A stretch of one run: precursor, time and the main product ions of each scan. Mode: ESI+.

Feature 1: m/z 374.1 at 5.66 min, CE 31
297.4 15
305.2 20
313.2 32
314.1 16
315.2 17
319.2 32
327.2 27
331.2 34
339.4 15
341.1 100
343.1 41
344.9 42
345.9 17
355.3 44
356.1 59
357.3 89
358.4 25
366.1 16

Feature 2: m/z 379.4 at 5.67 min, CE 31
145.0 12
215.3 4
216.4 11
277.5 4
279.5 4
288.8 31
290.0 3
319.4 3
346.3 7
347.2 9
360.9 100
362.1 25

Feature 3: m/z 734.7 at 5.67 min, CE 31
365.1 22
377.3 20
579.4 24
589.6 26
660.5 26
661.5 37
670.2 28
671.6 31
674.7 30
689.6 38
690.6 22
701.5 100
702.8 53
703.6 21
715.4 66
716.5 64
717.7 25
734.7 19

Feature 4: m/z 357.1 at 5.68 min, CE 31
247.3 30
265.2 100
283.1 52
339.3 70

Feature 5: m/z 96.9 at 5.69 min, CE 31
55.2 71
67.1 13
69.2 100
79.0 58

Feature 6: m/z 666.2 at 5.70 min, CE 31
319.3 32
320.3 12
321.3 20
325.3 13
550.5 14
591.2 14
603.6 29
604.8 14
606.8 20
609.1 13
619.4 11
623.1 15
633.4 45
634.4 42
635.4 36
646.9 47
647.6 100
648.4 40

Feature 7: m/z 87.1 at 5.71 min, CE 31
55.1 100
57.2 9
69.1 53

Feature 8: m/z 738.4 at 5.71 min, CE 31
216.5 3
288.2 16
289.0 100
360.2 9
361.0 38
431.9 9
432.9 49
503.5 4
504.9 43
576.1 8
577.1 26
648.4 5
649.1 16
720.4 13
721.1 96

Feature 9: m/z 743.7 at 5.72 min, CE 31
289.9 20
311.1 29
507.5 40
515.0 19
560.4 19
581.4 21
643.9 27
669.0 23
671.6 38
675.6 26
679.0 29
710.5 21
711.4 35
724.8 100
725.5 95
726.6 29
735.6 47
743.7 81

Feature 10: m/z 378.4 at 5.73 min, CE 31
181.5 17
226.1 12
247.2 13
261.8 13
294.3 49
309.4 15
319.3 18
323.2 13
327.4 14
331.3 13
345.3 73
346.4 32
347.3 100
349.0 14
357.2 14
359.3 32
360.3 18
361.3 57

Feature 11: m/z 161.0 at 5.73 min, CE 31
117.1 8
128.3 12
129.0 100
142.1 4
143.1 8

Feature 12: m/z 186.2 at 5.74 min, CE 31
110.1 89
111.2 10
123.2 26
125.1 7
126.1 10
129.1 6
139.0 13
140.1 11
141.1 6
143.1 7
151.2 10
153.0 46
154.1 28
155.2 7
157.1 13
167.0 71
168.2 42
169.1 100

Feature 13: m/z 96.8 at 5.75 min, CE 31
55.1 41
69.1 100
79.1 93

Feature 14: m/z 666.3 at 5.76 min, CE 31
288.6 43
463.7 31
485.3 52
491.5 27
505.0 26
604.8 58
607.3 28
609.1 25
610.5 25
618.9 50
621.2 26
633.3 79
634.0 62
647.3 47
648.4 100
649.2 52
658.0 32
665.9 28

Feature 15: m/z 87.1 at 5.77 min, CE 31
55.1 100
57.1 9
69.1 45

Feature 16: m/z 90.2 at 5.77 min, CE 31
58.0 4
60.9 10
62.0 69
72.2 100
73.1 9
90.2 3

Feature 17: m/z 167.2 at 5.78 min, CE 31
120.1 4
134.9 100

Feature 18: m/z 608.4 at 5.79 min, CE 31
295.4 4
339.2 4
340.3 5
519.5 4
547.1 7
548.3 3
551.2 5
557.4 3
558.3 3
559.4 9
572.6 3
575.3 23
576.5 5
577.3 8
589.6 44
590.3 100
591.3 51

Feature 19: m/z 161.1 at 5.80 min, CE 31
117.1 6
128.2 7
129.1 100
143.0 6

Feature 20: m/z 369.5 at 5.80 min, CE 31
135.1 51
147.2 58
149.2 35
161.2 77
175.2 42
189.2 56
203.3 64
215.2 58
217.2 24
219.2 23
229.2 32
233.3 65
243.3 100
247.3 23
257.2 52
259.2 64
273.3 39
287.2 57

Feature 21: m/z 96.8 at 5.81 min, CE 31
55.0 62
69.0 100
79.0 76
97.2 10

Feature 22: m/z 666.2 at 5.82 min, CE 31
297.2 47
311.2 36
321.4 43
345.4 34
383.4 36
409.3 69
477.3 51
505.4 63
506.3 35
564.5 31
603.6 56
604.9 57
633.4 100
634.3 80
637.6 28
647.0 64
647.6 86
648.7 69

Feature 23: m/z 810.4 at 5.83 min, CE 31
288.9 100
360.3 10
360.9 32
431.9 13
433.0 46
504.2 7
505.1 38
576.5 10
577.2 18
648.3 10
649.1 24
720.6 6
749.4 17
751.5 9
777.6 9
791.3 15
792.6 18
793.2 71

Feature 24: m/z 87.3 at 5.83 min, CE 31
55.1 100
57.1 8
69.1 66

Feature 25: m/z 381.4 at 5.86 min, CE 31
181.2 16
219.6 16
225.3 16
279.2 14
291.4 15
292.6 16
296.2 16
299.1 20
305.6 14
319.4 15
321.3 17
335.4 20
339.2 41
348.3 36
349.0 100
350.2 25
363.3 66
368.5 17

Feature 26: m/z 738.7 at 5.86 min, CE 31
288.9 58
427.4 26
433.2 21
455.2 22
576.7 32
674.4 42
675.5 35
676.5 26
677.4 32
679.4 37
694.6 23
695.4 23
705.5 100
706.4 30
707.5 31
719.5 67
720.8 91
721.6 47

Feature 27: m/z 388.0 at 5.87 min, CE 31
172.2 15
283.1 13
296.4 18
326.2 15
327.2 35
329.2 14
341.4 17
342.4 20
345.0 19
355.0 81
356.1 44
357.0 19
358.4 15
359.1 76
369.3 71
370.3 62
371.3 100
376.8 32

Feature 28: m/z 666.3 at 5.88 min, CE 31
307.3 33
321.3 98
327.2 16
339.3 25
383.4 35
399.4 42
409.5 20
491.4 29
591.4 29
604.7 46
609.4 23
619.4 20
633.0 22
633.9 28
647.4 100
648.7 50
649.5 34
650.6 17

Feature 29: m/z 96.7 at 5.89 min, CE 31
55.0 39
66.9 28
69.1 100
79.2 59
97.1 14

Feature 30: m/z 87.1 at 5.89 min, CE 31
55.1 100
57.2 8
69.2 64
87.1 4

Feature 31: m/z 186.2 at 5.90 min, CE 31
109.4 8
110.2 100
111.2 10
123.2 25
126.2 14
139.3 17
140.1 12
141.1 14
143.0 8
149.2 9
151.1 9
153.0 57
154.1 19
155.1 11
157.1 16
167.1 84
168.3 39
169.0 90

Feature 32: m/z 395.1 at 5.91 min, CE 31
153.0 100
264.0 6
264.8 29

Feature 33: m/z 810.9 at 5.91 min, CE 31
417.3 100

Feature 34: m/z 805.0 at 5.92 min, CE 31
521.2 36
534.5 46
599.2 40
645.6 65
689.4 35
713.9 41
722.5 51
732.9 62
738.2 43
743.6 45
744.8 100
755.4 40
759.1 41
771.4 37
775.4 36
785.7 76
792.6 39
803.2 61

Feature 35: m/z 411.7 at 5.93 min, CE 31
239.3 43
272.7 21
281.4 48
283.1 25
284.8 23
324.2 37
341.2 34
352.9 61
368.4 23
371.0 30
375.1 32
379.5 61
380.9 96
383.0 100
385.1 34
393.1 61
401.1 46
403.5 48

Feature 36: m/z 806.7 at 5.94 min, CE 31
412.1 36
541.3 94
581.0 40
609.1 44
623.3 43
652.3 44
655.5 56
668.4 43
725.0 59
733.5 100
756.0 51
762.3 50
773.5 86
778.2 55
786.9 36
787.7 48
789.2 40
791.5 34

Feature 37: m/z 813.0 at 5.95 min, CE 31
417.3 100
418.4 8

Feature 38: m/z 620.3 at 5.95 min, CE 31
225.1 5
255.0 4
309.3 5
310.2 5
311.2 13
319.4 4
353.2 3
366.1 20
367.1 25
367.7 4
422.1 59
423.2 100
465.1 13
466.4 4
467.3 6
577.2 37
578.3 6
579.2 5

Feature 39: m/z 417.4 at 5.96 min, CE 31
174.9 14
227.7 7
305.2 100
306.2 18
399.5 4
407.9 4

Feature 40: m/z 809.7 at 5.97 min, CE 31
476.0 33
512.4 33
548.8 53
589.3 33
602.5 29
630.6 31
640.1 38
674.8 34
706.4 29
742.0 80
755.7 40
764.8 43
768.9 29
777.8 49
781.2 100
790.4 29
791.2 35
793.3 33

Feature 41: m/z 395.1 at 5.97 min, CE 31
153.1 100
264.1 4
264.9 17

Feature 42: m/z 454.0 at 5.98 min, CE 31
351.0 19
363.8 99
364.8 26
383.5 23
393.2 17
407.1 52
408.0 18
408.8 56
409.5 31
410.8 27
421.2 95
422.1 30
423.1 28
424.9 27
435.2 100
436.3 22
437.2 27
440.8 18

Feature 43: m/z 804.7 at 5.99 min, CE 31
275.4 30
408.2 24
409.1 25
645.1 40
647.1 58
648.9 65
650.1 36
659.4 25
735.9 34
743.6 46
744.5 30
757.1 35
758.0 35
759.1 100
771.9 47
784.8 42
785.7 39
787.3 36

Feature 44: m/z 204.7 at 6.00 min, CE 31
154.2 3
158.0 7
159.0 13
160.0 17
161.0 100
163.1 7
170.1 4
171.9 7
173.0 9
177.1 6
179.0 17
186.2 12
187.1 20

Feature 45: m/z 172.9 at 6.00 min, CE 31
141.0 100

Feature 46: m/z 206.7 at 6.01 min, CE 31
147.1 8
151.2 17
160.0 12
161.0 61
162.0 35
163.0 89
164.3 8
165.1 13
174.0 46
175.0 100
176.3 15
177.0 64
179.1 46
188.2 17
189.1 26
191.3 7
192.0 10
195.0 13

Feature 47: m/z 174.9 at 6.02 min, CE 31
143.0 100

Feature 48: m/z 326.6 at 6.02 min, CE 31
294.7 100
312.7 8

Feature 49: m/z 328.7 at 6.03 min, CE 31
296.7 100
314.0 3
314.7 6

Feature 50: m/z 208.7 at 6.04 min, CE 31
99.2 7
139.1 20
163.1 16
163.9 18
165.0 22
167.1 18
176.2 27
177.0 76
179.0 100
180.0 7
181.1 14
189.0 9
190.2 17
191.1 33
192.2 8
194.0 7
195.0 16
209.0 12

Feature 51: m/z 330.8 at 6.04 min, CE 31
297.8 31
298.8 100
315.7 5
316.6 8

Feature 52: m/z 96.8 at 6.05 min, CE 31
55.1 100
67.0 10
69.1 40
96.9 28

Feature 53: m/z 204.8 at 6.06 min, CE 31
158.3 6
159.0 7
160.1 9
161.0 100
172.0 4
173.1 4
176.2 3
177.0 4
179.1 21
186.1 11
187.1 9

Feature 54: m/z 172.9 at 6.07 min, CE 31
141.1 100

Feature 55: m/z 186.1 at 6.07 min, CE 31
110.1 56
111.1 10
123.1 36
126.2 8
139.0 13
140.0 6
141.1 13
142.0 12
143.1 10
149.1 11
151.2 19
153.1 24
154.0 19
157.1 8
158.1 5
167.1 63
168.4 71
169.2 100

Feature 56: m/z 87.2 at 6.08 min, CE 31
55.1 100
57.1 14
69.2 66

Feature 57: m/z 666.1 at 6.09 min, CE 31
398.1 26
525.7 22
553.3 33
604.8 30
608.7 39
609.4 47
619.2 45
620.1 37
622.2 33
623.4 30
629.6 27
633.2 44
634.4 69
635.2 62
636.1 36
637.4 57
647.1 100
648.0 78

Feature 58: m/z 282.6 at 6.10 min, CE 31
153.0 36
223.1 17
236.1 32
237.0 51
237.9 13
239.0 26
247.2 15
250.0 81
251.0 76
252.1 15
253.1 15
254.0 13
254.9 13
264.3 35
265.1 100
266.0 13
268.0 13
269.0 11

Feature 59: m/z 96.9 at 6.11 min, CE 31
55.2 55
69.2 100
79.1 70
80.2 89

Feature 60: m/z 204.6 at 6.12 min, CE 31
149.2 4
158.0 6
159.0 12
160.0 10
161.0 100
169.1 5
170.1 6
172.0 13
173.0 6
177.0 5
179.1 17
186.1 26
187.1 39

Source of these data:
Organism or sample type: Rattus norvegicus
Instrument: Thermo Q Exactive Orbitrap
Sample: material: brain tissue; method: positive mode, reversed phase C18-PFP; chromatography: Reversed phase; ACE Excel 2 C18-PFP (100 x 2.1mm, 2um)
Data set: Cocaine administration and withdrawal
Repository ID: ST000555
